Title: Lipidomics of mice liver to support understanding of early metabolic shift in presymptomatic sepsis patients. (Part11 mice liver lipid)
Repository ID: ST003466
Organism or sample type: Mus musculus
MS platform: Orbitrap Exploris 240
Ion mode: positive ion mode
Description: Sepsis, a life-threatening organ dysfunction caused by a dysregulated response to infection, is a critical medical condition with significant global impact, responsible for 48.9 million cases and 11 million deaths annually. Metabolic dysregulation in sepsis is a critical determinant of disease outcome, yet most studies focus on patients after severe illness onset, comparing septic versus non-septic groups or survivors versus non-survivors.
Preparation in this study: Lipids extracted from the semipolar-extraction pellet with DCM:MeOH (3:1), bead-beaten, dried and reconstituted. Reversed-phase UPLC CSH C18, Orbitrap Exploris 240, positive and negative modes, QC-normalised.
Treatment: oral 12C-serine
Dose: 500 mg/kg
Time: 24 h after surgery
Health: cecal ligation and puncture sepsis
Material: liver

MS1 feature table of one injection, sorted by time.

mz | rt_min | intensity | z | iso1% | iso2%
727.533 | 6.31 | 5.2e5 | - | - | -
862.509 | 6.31 | 5.0e5 | 1 | 62 | 74
996.479 | 6.31 | 4.8e5 | - | - | -
810.529 | 6.31 | 4.0e5 | - | - | -
941.535 | 6.31 | 3.0e5 | - | - | -
526.430 | 6.31 | 3.0e5 | - | - | -
242.121 | 6.31 | 2.5e5 | - | - | -
866.523 | 6.32 | 1.4e6 | 1 | 63 | 25
938.533 | 6.32 | 8.5e5 | 1 | 62 | 35
934.511 | 6.32 | 6.6e5 | 1 | 57 | -
740.547 | 6.32 | 4.7e5 | - | - | -
841.624 | 6.33 | 5.5e5 | - | - | -
902.519 | 6.33 | 4.4e5 | - | - | -
475.741 | 6.33 | 4.0e5 | - | - | -
681.472 | 6.33 | 3.6e5 | - | - | -
274.274 | 6.33 | 2.8e5 | - | - | -
851.544 | 6.33 | 2.5e5 | - | - | -
835.537 | 6.34 | 5.0e5 | - | - | -
570.458 | 6.35 | 2.1e5 | - | - | -
848.515 | 6.35 | 1.3e5 | - | - | -
786.905 | 6.36 | 2.5e5 | - | - | -
856.583 | 6.36 | 2.3e5 | 1 | 73 | -
768.012 | 6.36 | 1.6e5 | - | - | -
736.489 | 6.37 | 9.9e5 | 1 | 34 | -
752.457 | 6.38 | 1.9e5 | - | - | -
844.585 | 6.38 | 1.5e5 | - | - | -
758.470 | 6.39 | 2.3e5 | - | - | -
745.712 | 6.39 | 1.7e5 | - | - | -
616.462 | 6.39 | 1.2e5 | - | - | -
762.724 | 6.40 | 1.7e5 | - | - | -
628.195 | 6.40 | 1.6e5 | - | - | -
450.431 | 6.42 | 3.5e5 | 1 | 36 | -
804.087 | 6.43 | 1.3e5 | - | - | -
522.150 | 6.44 | 2.5e5 | 1 | 46 | 34
520.335 | 6.44 | 2.1e5 | - | - | -
304.300 | 6.44 | 1.9e5 | - | - | -
560.902 | 6.45 | 1.8e5 | 2 | 72 | -
614.483 | 6.45 | 1.2e5 | - | - | -
786.503 | 6.47 | 6.7e5 | 1 | 52 | -
848.473 | 6.48 | 1.2e5 | 1 | 49 | -
870.458 | 6.49 | 1.7e5 | 1 | 58 | -
808.485 | 6.50 | 1.7e5 | 1 | 57 | -
802.471 | 6.50 | 1.6e5 | 1 | 50 | -
225.132 | 6.51 | 1.2e5 | - | - | -
760.492 | 6.54 | 1.6e5 | - | - | -
779.402 | 6.54 | 1.4e5 | - | - | -
376.395 | 6.55 | 2.7e5 | - | - | -
792.577 | 6.55 | 2.2e5 | - | - | -
892.540 | 6.55 | 1.2e5 | - | - | -
866.574 | 6.56 | 6.6e5 | 1 | 43 | -
834.591 | 6.56 | 4.6e5 | 1 | 38 | -
840.508 | 6.56 | 2.6e5 | 1 | 56 | -
438.379 | 6.56 | 2.5e5 | - | - | -
514.395 | 6.56 | 1.5e5 | - | - | -
798.529 | 6.57 | 7.3e5 | 1 | 57 | 25
814.538 | 6.57 | 6.2e5 | 1 | 52 | 27
882.600 | 6.57 | 4.1e5 | 1 | 59 | -
794.514 | 6.57 | 2.6e5 | 1 | 52 | -
816.587 | 6.57 | 2.4e5 | - | - | -
350.893 | 6.57 | 2.3e5 | - | - | -
476.306 | 6.57 | 1.4e5 | - | - | -
570.547 | 6.58 | 1.1e6 | 1 | 35 | -
767.537 | 6.58 | 7.1e5 | - | - | -
371.240 | 6.58 | 6.1e5 | - | - | -
344.228 | 6.58 | 1.5e5 | - | - | -
412.863 | 6.58 | 1.2e5 | - | - | -
742.562 | 6.59 | 7.3e5 | 1 | 43 | -
288.922 | 6.59 | 3.5e5 | - | - | -
849.548 | 6.59 | 1.7e5 | - | - | -
528.410 | 6.59 | 1.7e5 | - | - | -
788.521 | 6.60 | 8.2e5 | 1 | 33 | -
842.591 | 6.60 | 4.1e5 | - | - | -
722.513 | 6.60 | 3.5e5 | - | - | -
401.739 | 6.60 | 3.0e5 | - | - | -
397.754 | 6.60 | 2.9e5 | 2 | 68 | -
484.384 | 6.60 | 2.4e5 | - | - | -
652.493 | 6.60 | 2.3e5 | - | - | -
804.494 | 6.60 | 1.8e5 | - | - | -
470.369 | 6.60 | 1.7e5 | - | - | -
558.421 | 6.60 | 1.7e5 | - | - | -
354.285 | 6.60 | 1.6e5 | - | - | -
600.468 | 6.60 | 1.5e5 | - | - | -
824.542 | 6.61 | 4.4e5 | - | - | -
236.168 | 6.61 | 3.4e5 | - | - | -
797.580 | 6.61 | 2.9e5 | - | - | -
660.493 | 6.61 | 1.9e5 | - | - | -
777.571 | 6.61 | 1.8e5 | - | - | -
232.928 | 6.61 | 1.5e5 | - | - | -
388.254 | 6.61 | 1.4e5 | - | - | -
445.120 | 6.61 | 1.4e5 | - | - | -
752.522 | 6.62 | 8.3e5 | 1 | 54 | -
781.555 | 6.62 | 4.7e5 | - | - | -
331.248 | 6.62 | 4.0e5 | - | - | -
282.905 | 6.62 | 2.6e5 | - | - | -
338.342 | 6.62 | 2.6e5 | - | - | -
391.754 | 6.62 | 2.3e5 | - | - | -
502.293 | 6.62 | 2.2e5 | - | - | -
439.997 | 6.62 | 1.8e5 | - | - | -
834.573 | 6.63 | 1.1e6 | 1 | 48 | 21
371.264 | 6.63 | 1.0e6 | 2 | 47 | -
